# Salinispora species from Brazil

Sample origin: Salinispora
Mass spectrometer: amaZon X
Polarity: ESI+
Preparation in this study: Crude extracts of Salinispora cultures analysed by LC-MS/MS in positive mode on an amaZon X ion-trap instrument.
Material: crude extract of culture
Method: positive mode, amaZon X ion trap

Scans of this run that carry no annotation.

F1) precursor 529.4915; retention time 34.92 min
396.195 ... 92, 438.211 ... 89, 469.230 ... 226, 482.346 ... 1000, 483.314 ... 266, 493.151 ... 94, 495.240 ... 97, 496.380 ... 109, 511.267 ... 504, 512.351 ... 509

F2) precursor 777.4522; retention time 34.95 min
435.086 ... 469, 523.360 ... 553, 587.211 ... 327, 621.837 ... 378, 623.274 ... 326, 655.399 ... 493, 661.329 ... 618, 731.356 ... 790, 741.424 ... 1000, 758.492 ... 522

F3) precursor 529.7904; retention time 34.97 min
259.152 ... 208, 375.090 ... 192, 413.198 ... 200, 469.212 ... 601, 471.196 ... 275, 482.381 ... 1000, 483.338 ... 299, 498.255 ... 299, 511.323 ... 773, 512.378 ... 634

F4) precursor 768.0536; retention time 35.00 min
357.208 ... 590, 369.233 ... 529, 441.055 ... 655, 455.257 ... 490, 550.649 ... 537, 593.193 ... 901, 639.399 ... 730, 731.342 ... 910, 749.474 ... 1000, 759.463 ... 534

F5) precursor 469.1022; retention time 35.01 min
270.985 ... 1000, 271.990 ... 69, 285.003 ... 745, 287.131 ... 128, 301.059 ... 306, 433.200 ... 96, 450.285 ... 67, 451.256 ... 314, 451.418 ... 80, 452.190 ... 155

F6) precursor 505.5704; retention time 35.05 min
469.329 ... 134, 487.348 ... 1000, 487.553 ... 31, 488.322 ... 263

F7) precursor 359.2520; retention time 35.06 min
210.054 ... 411, 222.014 ... 362, 232.836 ... 242, 239.117 ... 289, 298.023 ... 193, 303.211 ... 230, 318.180 ... 553, 323.203 ... 1000, 331.117 ... 214, 357.117 ... 293

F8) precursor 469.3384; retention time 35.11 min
253.006 ... 58, 270.986 ... 1000, 284.974 ... 201, 285.143 ... 53, 301.119 ... 162, 319.132 ... 98, 325.211 ... 43, 433.260 ... 64, 451.211 ... 320, 452.148 ... 150

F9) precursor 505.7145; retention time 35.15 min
337.259 ... 29, 469.330 ... 132, 470.296 ... 52, 470.497 ... 20, 487.353 ... 1000, 488.363 ... 378, 488.579 ... 21

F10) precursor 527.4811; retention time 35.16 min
339.225 ... 125, 438.295 ... 80, 452.300 ... 60, 469.218 ... 117, 480.339 ... 1000, 480.513 ... 72, 481.339 ... 294, 493.315 ... 78, 509.325 ... 65, 510.375 ... 171

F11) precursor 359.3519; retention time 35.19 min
247.053 ... 391, 249.179 ... 691, 314.179 ... 531, 323.334 ... 506, 324.148 ... 374, 331.116 ... 218, 341.296 ... 832, 342.180 ... 1000, 344.180 ... 326, 350.243 ... 622

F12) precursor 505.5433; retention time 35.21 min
469.313 ... 106, 470.347 ... 57, 487.359 ... 1000, 488.382 ... 250

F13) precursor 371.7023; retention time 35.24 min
261.993 ... 29, 279.117 ... 31, 283.279 ... 57, 289.158 ... 483, 289.353 ... 32, 290.180 ... 148, 295.210 ... 23, 335.199 ... 1000, 336.165 ... 153, 353.233 ... 32

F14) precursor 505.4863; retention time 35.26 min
469.344 ... 103, 470.356 ... 24, 487.341 ... 1000, 487.509 ... 53, 488.338 ... 169

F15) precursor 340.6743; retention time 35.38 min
236.124 ... 374, 247.023 ... 406, 272.114 ... 67, 273.089 ... 1000, 282.961 ... 218, 294.242 ... 100, 305.336 ... 164, 321.179 ... 85, 322.211 ... 267, 331.711 ... 160

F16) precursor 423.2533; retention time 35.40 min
285.273 ... 556, 297.098 ... 440, 343.175 ... 522, 349.214 ... 446, 365.115 ... 787, 387.075 ... 910, 391.196 ... 659, 392.711 ... 712, 404.275 ... 612, 405.214 ... 1000

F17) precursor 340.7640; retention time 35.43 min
200.025 ... 344, 215.242 ... 761, 255.051 ... 107, 295.211 ... 1000, 308.237 ... 69

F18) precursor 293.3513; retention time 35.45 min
208.961 ... 772, 249.242 ... 1000, 256.990 ... 123, 270.023 ... 833, 275.086 ... 714, 275.312 ... 653, 276.088 ... 728

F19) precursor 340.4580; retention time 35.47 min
224.960 ... 406, 227.023 ... 513, 233.244 ... 165, 249.148 ... 369, 271.117 ... 466, 276.711 ... 418, 317.117 ... 683, 322.389 ... 1000, 326.242 ... 199, 327.053 ... 220

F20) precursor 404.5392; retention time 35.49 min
217.023 ... 733, 231.086 ... 672, 293.024 ... 811, 304.117 ... 901, 335.158 ... 938, 341.061 ... 670, 366.223 ... 978, 386.146 ... 1000, 386.347 ... 875, 394.689 ... 972

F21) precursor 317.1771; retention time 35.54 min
202.054 ... 278, 228.085 ... 304, 256.023 ... 554, 260.028 ... 311, 260.967 ... 740, 276.180 ... 309, 283.930 ... 256, 290.117 ... 433, 298.162 ... 1000, 300.930 ... 252

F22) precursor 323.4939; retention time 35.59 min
209.117 ... 296, 237.242 ... 234, 248.117 ... 244, 251.144 ... 1000, 262.930 ... 295, 265.158 ... 474, 287.057 ... 184, 305.194 ... 334, 311.961 ... 246, 320.086 ... 296

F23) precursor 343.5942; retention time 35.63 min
203.100 ... 521, 215.095 ... 265, 229.166 ... 350, 233.128 ... 508, 243.241 ... 627, 257.299 ... 263, 261.233 ... 413, 283.184 ... 242, 299.204 ... 687, 325.283 ... 1000

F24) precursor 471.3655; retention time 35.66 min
211.086 ... 139, 271.009 ... 264, 313.124 ... 658, 327.094 ... 765, 328.141 ... 180, 383.179 ... 1000, 384.168 ... 182, 434.249 ... 125, 452.223 ... 171, 453.208 ... 357

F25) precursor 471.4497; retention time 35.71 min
305.118 ... 100, 306.117 ... 104, 313.109 ... 728, 327.088 ... 1000, 327.262 ... 158, 328.128 ... 164, 383.183 ... 959, 383.371 ... 137, 427.234 ... 97, 435.235 ... 140

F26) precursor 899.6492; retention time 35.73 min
375.242 ... 646, 453.304 ... 535, 599.151 ... 600, 627.169 ... 995, 646.212 ... 685, 847.398 ... 627, 855.305 ... 547, 863.071 ... 524, 881.684 ... 591, 890.326 ... 1000

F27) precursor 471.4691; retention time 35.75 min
240.055 ... 82, 313.167 ... 717, 314.023 ... 103, 327.097 ... 564, 328.072 ... 261, 369.148 ... 105, 383.227 ... 1000, 384.232 ... 125, 440.117 ... 84, 453.711 ... 106

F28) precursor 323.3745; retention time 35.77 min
230.022 ... 133, 233.086 ... 206, 247.024 ... 1000, 253.085 ... 613, 265.147 ... 160, 277.242 ... 545, 304.055 ... 608, 305.930 ... 880, 311.053 ... 391

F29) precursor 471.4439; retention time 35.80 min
239.054 ... 31, 283.148 ... 47, 313.183 ... 413, 327.143 ... 1000, 370.148 ... 27, 383.172 ... 877, 387.273 ... 41, 393.102 ... 53, 452.215 ... 63, 453.339 ... 76

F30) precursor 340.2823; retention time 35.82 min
210.117 ... 137, 224.086 ... 166, 252.899 ... 264, 265.181 ... 1000, 269.211 ... 208, 296.305 ... 191, 304.262 ... 536, 321.263 ... 247, 322.195 ... 474, 328.118 ... 389

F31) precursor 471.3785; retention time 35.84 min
270.964 ... 242, 313.139 ... 897, 327.112 ... 1000, 334.180 ... 117, 383.193 ... 894, 383.343 ... 176, 427.711 ... 115, 452.342 ... 144, 453.254 ... 126, 454.293 ... 373

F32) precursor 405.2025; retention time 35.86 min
237.068 ... 688, 238.069 ... 810, 345.068 ... 490, 347.082 ... 306, 350.273 ... 326, 366.434 ... 765, 386.193 ... 595, 387.115 ... 1000, 387.283 ... 451, 388.242 ... 551

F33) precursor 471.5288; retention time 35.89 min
282.054 ... 103, 313.138 ... 635, 327.121 ... 861, 328.140 ... 348, 383.203 ... 1000, 384.113 ... 165, 411.930 ... 106, 435.239 ... 129, 436.336 ... 103, 453.353 ... 112

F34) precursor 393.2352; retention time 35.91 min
234.117 ... 313, 263.108 ... 339, 281.102 ... 1000, 287.211 ... 283, 321.242 ... 352, 332.226 ... 401, 357.189 ... 639, 361.062 ... 612, 372.024 ... 309, 375.167 ... 523

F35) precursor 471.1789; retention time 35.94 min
271.028 ... 308, 281.084 ... 215, 313.126 ... 787, 327.129 ... 711, 328.081 ... 310, 383.198 ... 1000, 385.050 ... 250, 452.256 ... 908, 452.427 ... 202, 453.327 ... 976

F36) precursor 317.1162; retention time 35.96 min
210.992 ... 287, 227.210 ... 268, 261.047 ... 327, 270.210 ... 1000, 271.148 ... 331, 280.206 ... 342, 285.086 ... 206, 298.117 ... 437, 305.181 ... 545, 315.117 ... 251

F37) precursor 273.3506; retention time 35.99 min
212.948 ... 1000, 255.024 ... 220

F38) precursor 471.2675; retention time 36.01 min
270.256 ... 296, 293.063 ... 260, 327.145 ... 350, 339.094 ... 250, 383.139 ... 340, 405.229 ... 226, 436.301 ... 238, 452.251 ... 1000, 453.286 ... 742, 462.266 ... 257

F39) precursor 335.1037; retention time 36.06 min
233.961 ... 458, 292.898 ... 488, 311.179 ... 962, 315.935 ... 496, 317.240 ... 1000, 320.148 ... 858

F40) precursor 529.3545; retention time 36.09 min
283.216 ... 450, 436.244 ... 390, 469.260 ... 498, 486.241 ... 655, 493.251 ... 859, 510.318 ... 848, 511.268 ... 1000, 512.302 ... 553, 519.880 ... 670, 520.182 ... 484

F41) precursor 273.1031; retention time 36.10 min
212.982 ... 365, 213.136 ... 122, 235.992 ... 1000, 254.235 ... 216, 255.992 ... 631

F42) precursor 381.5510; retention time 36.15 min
214.214 ... 1000, 229.985 ... 117, 230.188 ... 127, 280.994 ... 107, 337.680 ... 99, 337.905 ... 137, 345.257 ... 99, 349.149 ... 185, 363.218 ... 201, 364.089 ... 89

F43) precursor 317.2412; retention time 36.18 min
200.088 ... 1000, 205.148 ... 487, 235.105 ... 24, 246.959 ... 177, 260.054 ... 373, 263.237 ... 292, 270.271 ... 85, 281.895 ... 50, 292.836 ... 89, 299.242 ... 518

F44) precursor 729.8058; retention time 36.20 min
475.197 ... 659, 483.867 ... 622, 568.643 ... 1000, 593.350 ... 603, 633.356 ... 632, 670.269 ... 817, 685.869 ... 595, 693.156 ... 887, 697.520 ... 586, 711.443 ... 861

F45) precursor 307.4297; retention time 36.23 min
289.180 ... 1000

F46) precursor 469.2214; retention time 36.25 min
256.989 ... 1000, 271.013 ... 172, 273.040 ... 109, 285.068 ... 141, 293.115 ... 116, 450.232 ... 156, 451.246 ... 889, 451.444 ... 113, 452.109 ... 124, 452.316 ... 137

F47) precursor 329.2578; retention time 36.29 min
260.114 ... 184, 268.210 ... 186, 269.023 ... 1000, 285.023 ... 281, 286.179 ... 301, 287.211 ... 889, 298.179 ... 198, 310.156 ... 411, 311.178 ... 169, 314.117 ... 214

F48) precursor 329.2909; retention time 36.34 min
200.086 ... 388, 229.023 ... 180, 256.117 ... 288, 259.119 ... 246, 270.146 ... 128, 284.210 ... 336, 301.179 ... 113, 302.023 ... 700, 310.210 ... 234, 311.197 ... 1000

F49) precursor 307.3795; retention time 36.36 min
279.117 ... 1000

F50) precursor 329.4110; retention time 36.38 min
200.026 ... 360, 209.086 ... 448, 217.055 ... 491, 237.023 ... 551, 241.086 ... 672, 257.180 ... 305, 287.147 ... 233, 311.125 ... 435, 311.368 ... 1000, 313.141 ... 650

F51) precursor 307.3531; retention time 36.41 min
251.054 ... 1000, 252.146 ... 183, 277.210 ... 579, 292.086 ... 847, 302.051 ... 218

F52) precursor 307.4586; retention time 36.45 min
205.929 ... 1000

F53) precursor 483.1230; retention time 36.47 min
210.066 ... 221, 232.105 ... 220, 254.075 ... 222, 261.059 ... 230, 305.182 ... 198, 464.237 ... 278, 465.319 ... 183, 474.299 ... 1000, 474.762 ... 456, 475.270 ... 232

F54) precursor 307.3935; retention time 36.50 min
214.210 ... 830, 235.117 ... 1000, 252.148 ... 473

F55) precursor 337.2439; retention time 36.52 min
214.086 ... 171, 221.170 ... 91, 222.993 ... 116, 237.053 ... 91, 252.056 ... 1000, 253.065 ... 417, 279.149 ... 214, 303.261 ... 115, 304.181 ... 272, 307.086 ... 104

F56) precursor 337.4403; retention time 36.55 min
209.023 ... 220, 237.117 ... 191, 241.898 ... 157, 247.211 ... 198, 252.049 ... 406, 253.029 ... 1000, 254.102 ... 363, 259.148 ... 142, 294.930 ... 161, 319.188 ... 346

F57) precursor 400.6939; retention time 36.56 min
215.086 ... 145, 243.174 ... 94, 265.149 ... 464, 297.231 ... 126, 305.175 ... 167, 323.198 ... 279, 341.213 ... 285, 365.272 ... 130, 382.406 ... 1000, 383.345 ... 199

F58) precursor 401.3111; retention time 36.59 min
229.086 ... 276, 249.141 ... 260, 265.117 ... 1000, 297.189 ... 271, 305.219 ... 282, 311.267 ... 353, 323.203 ... 598, 341.215 ... 643, 382.350 ... 846, 383.192 ... 488

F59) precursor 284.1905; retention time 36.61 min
224.084 ... 239, 238.242 ... 1000, 240.083 ... 103, 256.086 ... 444, 265.085 ... 280, 266.145 ... 130, 272.867 ... 650, 273.122 ... 608

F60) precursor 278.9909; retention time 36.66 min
200.052 ... 395, 202.022 ... 126, 208.086 ... 384, 221.116 ... 241, 232.929 ... 326, 234.177 ... 607, 243.148 ... 101, 246.153 ... 1000, 261.161 ... 625

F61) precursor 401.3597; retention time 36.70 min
215.117 ... 470, 265.196 ... 1000, 305.185 ... 514, 311.298 ... 610, 323.228 ... 560, 341.245 ... 889, 343.209 ... 660, 365.237 ... 657, 382.368 ... 506, 383.174 ... 795

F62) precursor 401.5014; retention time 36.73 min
265.122 ... 796, 297.225 ... 254, 305.162 ... 328, 319.229 ... 255, 323.171 ... 423, 341.256 ... 651, 343.226 ... 561, 351.305 ... 222, 365.212 ... 280, 383.220 ... 1000

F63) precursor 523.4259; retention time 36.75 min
215.116 ... 1000, 233.141 ... 406, 273.154 ... 253, 397.252 ... 654, 398.270 ... 226, 465.097 ... 238, 485.256 ... 335, 487.222 ... 704, 504.290 ... 666, 505.260 ... 629

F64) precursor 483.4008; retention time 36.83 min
205.059 ... 91, 241.039 ... 25, 267.025 ... 75, 285.010 ... 1000, 286.022 ... 67, 301.133 ... 229, 319.144 ... 70, 464.307 ... 118, 465.251 ... 366, 466.208 ... 59

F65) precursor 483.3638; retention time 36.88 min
261.055 ... 28, 267.018 ... 50, 285.009 ... 1000, 285.994 ... 103, 301.132 ... 208, 319.133 ... 45, 464.008 ... 38, 464.395 ... 22, 465.254 ... 402, 466.228 ... 112

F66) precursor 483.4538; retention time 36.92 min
205.051 ... 36, 266.985 ... 87, 285.006 ... 1000, 286.051 ... 106, 301.122 ... 169, 302.126 ... 25, 319.104 ... 40, 343.117 ... 22, 465.229 ... 318, 466.261 ... 62

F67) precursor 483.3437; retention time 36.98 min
205.070 ... 61, 267.030 ... 70, 285.024 ... 1000, 286.023 ... 82, 301.119 ... 257, 302.113 ... 57, 464.271 ... 73, 465.238 ... 254, 466.231 ... 57, 474.851 ... 55

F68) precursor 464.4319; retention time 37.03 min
229.121 ... 210, 231.121 ... 278, 321.299 ... 511, 322.151 ... 183, 339.229 ... 1000, 340.254 ... 353, 382.132 ... 320, 429.212 ... 394, 432.082 ... 287, 447.261 ... 201

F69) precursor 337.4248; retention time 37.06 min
209.086 ... 183, 224.054 ... 143, 235.054 ... 1000, 275.054 ... 135, 279.282 ... 495, 282.179 ... 141, 290.992 ... 184, 307.992 ... 298, 321.335 ... 132, 323.023 ... 307

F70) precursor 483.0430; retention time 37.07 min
267.018 ... 52, 271.005 ... 58, 285.013 ... 689, 301.145 ... 242, 319.173 ... 75, 447.131 ... 38, 464.276 ... 1000, 465.250 ... 688, 465.480 ... 43, 474.305 ... 38

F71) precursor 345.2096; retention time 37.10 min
210.992 ... 157, 215.210 ... 217, 241.211 ... 174, 253.117 ... 171, 267.148 ... 245, 321.992 ... 144, 326.135 ... 607, 327.108 ... 1000, 327.279 ... 345, 327.992 ... 249

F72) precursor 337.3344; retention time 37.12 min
217.116 ... 215, 223.055 ... 766, 237.075 ... 604, 237.232 ... 234, 251.055 ... 541, 279.030 ... 293, 291.148 ... 384, 294.179 ... 260, 306.054 ... 775, 319.302 ... 1000

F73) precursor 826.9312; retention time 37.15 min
328.196 ... 487, 376.180 ... 537, 571.327 ... 448, 585.184 ... 435, 627.230 ... 590, 769.528 ... 462, 790.480 ... 504, 809.502 ... 1000, 809.963 ... 770, 819.492 ... 827

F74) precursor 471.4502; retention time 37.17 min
295.166 ... 42, 313.171 ... 185, 314.144 ... 26, 327.139 ... 77, 357.171 ... 431, 358.166 ... 91, 410.312 ... 24, 415.169 ... 1000, 415.382 ... 29, 416.183 ... 129

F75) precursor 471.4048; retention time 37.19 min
295.150 ... 55, 313.106 ... 330, 313.336 ... 34, 314.162 ... 42, 327.130 ... 107, 328.138 ... 22, 357.158 ... 534, 358.135 ... 122, 415.168 ... 1000, 416.163 ... 87

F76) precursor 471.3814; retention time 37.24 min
295.101 ... 28, 313.151 ... 318, 314.151 ... 23, 327.148 ... 94, 339.172 ... 76, 357.179 ... 447, 358.128 ... 53, 383.163 ... 32, 415.164 ... 1000, 416.160 ... 140

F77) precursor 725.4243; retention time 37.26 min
325.149 ... 319, 400.711 ... 500, 455.305 ... 316, 482.336 ... 350, 583.149 ... 291, 583.463 ... 307, 648.466 ... 346, 667.120 ... 1000, 667.869 ... 319, 707.532 ... 332

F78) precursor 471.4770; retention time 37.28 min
295.184 ... 50, 313.143 ... 366, 314.201 ... 46, 327.124 ... 64, 339.160 ... 221, 340.087 ... 41, 357.174 ... 396, 358.140 ... 84, 415.174 ... 1000, 416.170 ... 161

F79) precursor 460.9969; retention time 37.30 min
249.019 ... 1000, 263.029 ... 828, 263.203 ... 41, 422.227 ... 41, 425.218 ... 74, 438.118 ... 34, 442.268 ... 84, 443.231 ... 587, 444.330 ... 39, 452.318 ... 41

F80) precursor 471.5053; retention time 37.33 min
251.135 ... 99, 313.126 ... 308, 314.146 ... 51, 327.130 ... 41, 339.169 ... 1000, 340.133 ... 157, 357.164 ... 140, 358.144 ... 42, 415.200 ... 361, 416.177 ... 67

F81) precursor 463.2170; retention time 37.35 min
249.021 ... 466, 263.027 ... 448, 264.020 ... 1000, 265.040 ... 213, 321.300 ... 298, 326.261 ... 325, 379.199 ... 242, 389.390 ... 230, 444.282 ... 724, 445.276 ... 579

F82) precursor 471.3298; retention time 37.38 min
251.119 ... 125, 313.147 ... 223, 314.165 ... 27, 339.154 ... 1000, 340.139 ... 193, 357.169 ... 49, 399.148 ... 28, 411.206 ... 28, 415.204 ... 81

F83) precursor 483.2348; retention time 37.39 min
267.014 ... 120, 271.036 ... 75, 283.187 ... 71, 285.006 ... 1000, 285.145 ... 90, 286.018 ... 109, 301.078 ... 88, 464.275 ... 288, 465.254 ... 996, 466.250 ... 224

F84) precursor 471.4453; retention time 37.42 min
251.131 ... 113, 313.158 ... 168, 314.106 ... 30, 339.151 ... 1000, 339.352 ... 37, 340.145 ... 108, 399.194 ... 35, 415.165 ... 33, 453.280 ... 20

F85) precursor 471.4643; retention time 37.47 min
251.133 ... 133, 313.152 ... 156, 314.139 ... 30, 339.154 ... 1000, 340.145 ... 90, 340.336 ... 20, 357.167 ... 29, 399.204 ... 66, 400.242 ... 23

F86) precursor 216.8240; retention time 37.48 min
202.992 ... 1000

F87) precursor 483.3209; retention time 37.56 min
205.070 ... 44, 285.017 ... 1000, 286.051 ... 124, 301.121 ... 130, 317.140 ... 52, 319.097 ... 69, 464.262 ... 163, 465.221 ... 673, 465.384 ... 102, 466.277 ... 168

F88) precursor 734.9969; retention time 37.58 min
493.447 ... 343, 563.326 ... 366, 589.166 ... 293, 615.448 ... 304, 619.348 ... 282, 635.442 ... 1000, 674.179 ... 389, 675.230 ... 451, 680.602 ... 331, 716.380 ... 418

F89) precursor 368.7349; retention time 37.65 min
225.117 ... 922, 255.083 ... 216, 280.117 ... 433, 322.268 ... 46, 324.345 ... 1000, 351.183 ... 655

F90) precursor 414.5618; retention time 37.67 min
378.405 ... 64, 379.323 ... 21, 396.426 ... 1000, 397.451 ... 239

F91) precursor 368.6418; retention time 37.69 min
227.304 ... 1000, 323.177 ... 118, 324.390 ... 357

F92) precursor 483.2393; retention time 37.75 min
256.948 ... 174, 271.005 ... 784, 273.088 ... 124, 285.079 ... 828, 286.023 ... 192, 301.113 ... 219, 319.136 ... 122, 334.102 ... 160, 464.246 ... 222, 465.253 ... 1000

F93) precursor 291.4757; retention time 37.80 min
217.103 ... 315, 218.121 ... 45, 219.245 ... 79, 221.096 ... 46, 235.164 ... 1000, 236.140 ... 85, 257.219 ... 133, 273.202 ... 434, 274.179 ... 48, 275.116 ... 87

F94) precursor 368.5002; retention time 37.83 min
202.992 ... 227, 324.273 ... 697, 330.210 ... 213, 345.023 ... 1000, 352.368 ... 126

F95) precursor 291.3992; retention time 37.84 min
217.141 ... 351, 219.077 ... 33, 221.061 ... 95, 221.267 ... 48, 235.103 ... 1000, 236.141 ... 86, 273.195 ... 659, 274.143 ... 44, 275.174 ... 167, 276.004 ... 52

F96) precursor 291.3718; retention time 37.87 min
217.144 ... 304, 218.117 ... 40, 219.046 ... 56, 221.235 ... 43, 231.164 ... 59, 235.126 ... 1000, 257.157 ... 65, 273.220 ... 487, 274.253 ... 37, 275.174 ... 130

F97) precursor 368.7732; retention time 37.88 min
200.020 ... 26, 239.836 ... 581, 254.210 ... 181, 264.991 ... 308, 281.054 ... 154, 324.397 ... 1000, 350.209 ... 51, 352.368 ... 444

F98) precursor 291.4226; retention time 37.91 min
217.091 ... 418, 218.996 ... 120, 219.203 ... 36, 221.084 ... 70, 233.106 ... 152, 235.148 ... 1000, 247.117 ... 57, 273.161 ... 286, 274.210 ... 32, 275.203 ... 147

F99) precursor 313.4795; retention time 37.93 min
224.242 ... 137, 235.211 ... 728, 243.176 ... 63, 258.086 ... 365, 277.161 ... 21, 295.180 ... 565, 296.086 ... 1000

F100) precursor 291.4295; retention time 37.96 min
217.141 ... 301, 219.064 ... 106, 235.140 ... 1000, 236.085 ... 50, 273.193 ... 234, 275.163 ... 95
